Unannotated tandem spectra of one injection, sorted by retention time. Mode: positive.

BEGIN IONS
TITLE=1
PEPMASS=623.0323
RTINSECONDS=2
125.993 4
269.938 4
287.948 4
289.945 6
329.957 4
331.952 9
351.960 8
353.955 4
373.965 4
393.969 21
395.967 5
413.977 14
415.972 13
455.987 20
457.982 6
475.993 22
477.989 39
478.988 4
540.006 97
541.009 12
558.016 33
559.019 4
623.032 100
END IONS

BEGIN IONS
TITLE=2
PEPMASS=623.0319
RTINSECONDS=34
287.948 4
289.944 6
291.937 4
331.954 10
333.950 4
351.959 9
353.955 5
393.971 23
395.967 4
413.976 15
415.972 15
455.986 18
457.983 7
475.992 23
477.989 37
478.988 5
540.005 100
541.009 11
558.016 35
623.032 97
END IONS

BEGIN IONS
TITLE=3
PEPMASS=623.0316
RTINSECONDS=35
125.993 4
269.936 5
287.947 4
289.942 7
290.927 4
291.937 4
309.951 3
329.959 4
331.954 11
333.950 4
351.961 8
353.956 5
373.964 5
393.971 21
395.965 5
413.976 13
415.971 13
455.987 20
457.985 7
475.993 22
477.989 40
478.984 4
540.006 100
541.010 11
558.015 35
559.020 4
623.032 95
END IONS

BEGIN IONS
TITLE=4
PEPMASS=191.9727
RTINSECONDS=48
95.058 9
97.021 4
107.055 4
110.073 100
111.078 14
112.078 8
123.033 6
129.105 9
130.065 4
130.941 4
132.085 4
133.068 3
133.098 4
134.074 3
135.043 13
136.091 4
136.954 6
139.051 3
146.939 4
147.084 4
148.931 5
149.067 3
150.963 4
153.017 4
156.079 20
157.101 9
159.099 4
160.047 3
166.092 4
168.934 3
176.118 6
184.960 9
END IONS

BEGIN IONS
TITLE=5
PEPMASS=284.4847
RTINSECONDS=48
110.073 100
111.076 7
112.088 5
115.089 6
129.104 10
138.068 7
156.078 72
157.081 6
162.105 9
166.062 11
167.093 4
169.100 8
176.119 6
185.101 11
186.124 7
189.112 3
191.130 4
194.092 5
207.125 24
208.129 4
211.119 93
212.122 10
217.108 10
228.147 34
229.148 5
231.125 18
232.124 5
235.119 64
236.121 11
249.145 7
253.129 23
254.131 5
266.164 5
END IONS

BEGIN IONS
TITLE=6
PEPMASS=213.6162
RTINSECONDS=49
95.062 3
110.073 100
111.077 7
112.089 8
129.105 5
152.071 8
156.077 38
162.104 19
166.061 4
169.098 4
174.105 4
185.105 8
194.092 4
207.124 10
211.118 26
END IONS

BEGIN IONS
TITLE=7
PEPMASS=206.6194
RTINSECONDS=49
95.062 7
101.071 3
102.058 4
108.059 3
108.083 4
110.073 100
111.076 9
112.084 4
116.076 5
129.102 8
130.052 20
131.057 4
138.069 5
146.965 3
155.094 6
156.078 18
165.077 7
166.061 5
174.987 3
175.101 10
176.085 6
176.118 19
177.117 3
195.083 4
202.970 4
204.114 3
END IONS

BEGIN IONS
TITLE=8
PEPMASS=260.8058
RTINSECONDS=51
95.066 4
110.073 100
111.078 6
112.088 10
122.075 4
129.103 16
130.090 9
138.067 4
139.100 5
140.078 4
147.115 9
156.078 66
157.106 7
158.094 6
162.106 13
166.062 7
174.105 4
175.123 5
190.100 5
191.079 20
191.130 5
204.134 4
205.099 4
206.141 4
207.123 23
208.132 5
209.090 7
213.097 5
217.108 13
226.117 4
232.118 5
235.118 41
236.123 7
245.120 5
249.146 10
253.129 11
END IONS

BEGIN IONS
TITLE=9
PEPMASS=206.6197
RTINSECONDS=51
99.065 4
100.080 5
102.060 4
107.061 3
110.073 100
111.074 7
112.088 6
115.092 5
124.063 3
129.102 8
130.051 10
130.099 9
137.030 3
137.051 4
138.067 9
142.110 3
147.077 5
155.092 9
156.078 16
157.082 3
159.090 5
163.087 5
163.945 3
165.077 5
166.061 7
175.098 8
175.118 8
176.074 3
176.119 18
187.109 4
198.079 3
200.991 3
203.116 3
205.102 3
END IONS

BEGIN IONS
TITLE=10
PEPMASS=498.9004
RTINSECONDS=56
158.965 100
191.076 13
200.043 3
219.081 5
226.952 98
END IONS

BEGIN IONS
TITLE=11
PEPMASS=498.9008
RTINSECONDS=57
156.078 3
158.965 100
177.062 5
191.079 21
200.041 6
219.082 21
226.951 78
335.094 4
345.148 4
347.138 3
357.073 5
363.160 7
365.103 4
370.119 5
410.270 3
427.136 3
430.202 22
431.199 6
432.189 5
432.252 7
497.305 4
END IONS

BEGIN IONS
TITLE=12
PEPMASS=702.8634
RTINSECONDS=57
110.069 5
158.964 23
175.122 8
177.024 6
191.038 6
191.077 22
200.046 8
219.084 27
220.085 7
226.952 100
234.049 6
242.925 5
278.074 5
287.062 5
294.938 5
305.078 8
335.097 5
343.125 7
347.162 7
362.927 8
365.100 8
373.155 6
379.116 5
416.188 6
418.207 5
427.134 6
430.174 11
430.200 15
431.199 8
432.191 5
466.152 5
529.223 7
585.229 7
629.253 5
644.008 6
701.279 14
END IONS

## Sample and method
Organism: Cutibacterium acnes
MS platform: maXis
Study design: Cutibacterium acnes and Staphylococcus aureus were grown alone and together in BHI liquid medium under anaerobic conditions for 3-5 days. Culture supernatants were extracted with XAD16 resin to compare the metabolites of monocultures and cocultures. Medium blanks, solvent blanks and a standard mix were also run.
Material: culture supernatant XAD16 extract
Treatment: monoculture
Setting: anaerobic culture
Method: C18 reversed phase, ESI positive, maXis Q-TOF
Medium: BHI liquid medium
Strain: KPA171202
Project: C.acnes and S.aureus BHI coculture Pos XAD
